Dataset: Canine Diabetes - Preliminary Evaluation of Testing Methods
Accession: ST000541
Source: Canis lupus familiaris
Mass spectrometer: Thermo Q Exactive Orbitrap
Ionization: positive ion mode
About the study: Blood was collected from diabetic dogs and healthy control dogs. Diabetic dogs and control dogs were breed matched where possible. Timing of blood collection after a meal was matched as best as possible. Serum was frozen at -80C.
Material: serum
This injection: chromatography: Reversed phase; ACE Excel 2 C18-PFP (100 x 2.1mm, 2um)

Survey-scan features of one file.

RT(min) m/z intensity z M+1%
16.15 85.0759 2.0e6 - -
16.22 337.1660 6.8e6 1 20
16.22 281.2466 1.9e6 - -
16.27 282.2782 1.9e6 1 20
16.31 113.0163 4.1e6 - -
16.34 286.2282 1.6e6 1 22
16.34 269.2255 7.9e6 1 22
16.36 99.5121 2.5e6 - -
16.43 111.5217 5.8e6 - -
16.51 112.5191 2.7e6 - -
16.60 111.0202 7.5e7 - -
16.60 112.0176 2.9e7 - -
16.60 90.5066 6.8e6 - -
16.60 91.5043 2.5e6 - -
16.63 391.2829 1.7e6 1 27
16.68 111.5216 5.3e6 - -
16.69 111.5217 5.6e6 - -
16.71 111.5217 5.6e6 - -
16.78 111.5217 5.3e6 - -
16.82 111.5217 5.7e6 - -
16.82 131.5333 2.9e7 - -
16.83 338.3405 3.0e6 1 24
16.86 111.5217 5.4e6 - -
16.89 146.9799 2.8e6 - -
16.91 132.5309 1.1e7 - -
16.91 132.0351 3.0e6 - -
16.92 247.1657 1.6e6 1 13
16.94 144.9818 6.1e6 - -
16.94 133.5296 1.6e6 - -
16.95 105.0422 3.1e6 - -
16.97 101.0708 8.9e6 - -
16.98 186.9804 2.3e6 - -
16.98 184.9850 6.0e6 - -
16.99 226.0113 2.3e6 - -
17.01 140.0814 1.3e7 - -
17.01 122.0711 2.1e6 - -
17.01 113.0707 4.0e7 1 5
17.02 95.0602 2.2e6 - -
17.02 98.0712 1.6e6 - -
17.02 109.0758 1.5e6 1 7
17.03 163.0973 2.8e6 1 7
17.03 125.0898 2.2e6 - -
17.03 192.0999 1.8e6 - -
17.04 124.0867 3.6e7 - -
17.04 96.0680 1.7e6 - -
17.05 125.0706 1.3e7 1 6
17.05 153.0892 6.0e6 1 6
17.05 197.1026 1.9e6 - -
17.05 99.0551 2.5e7 - -
17.05 96.0555 1.5e6 1 5
17.06 138.0659 1.9e6 1 6
17.06 126.0784 1.7e6 - -
17.06 126.0659 5.3e6 1 5
17.06 84.0555 4.8e6 1 3
17.06 121.0632 2.3e6 - -
17.07 174.0895 1.6e7 1 9
17.07 81.0447 2.8e7 1 5
17.07 133.0631 9.0e6 1 7
17.08 107.0603 1.4e7 - -
17.11 108.0679 3.4e7 1 7
17.11 112.0629 5.0e6 - -
17.11 92.0367 1.9e6 - -
17.12 98.0473 3.8e6 - -
17.12 123.0788 2.9e7 1 7
17.12 179.0921 1.8e7 1 8
17.12 167.0922 1.2e7 1 8
17.12 202.1080 4.4e6 - -
17.12 82.0524 3.1e6 - -
17.12 147.0787 2.3e6 - -
17.12 149.0818 2.8e7 1 8
17.12 176.1051 1.6e7 - -
17.16 161.0817 2.8e7 1 9
17.16 135.0787 3.5e7 1 7
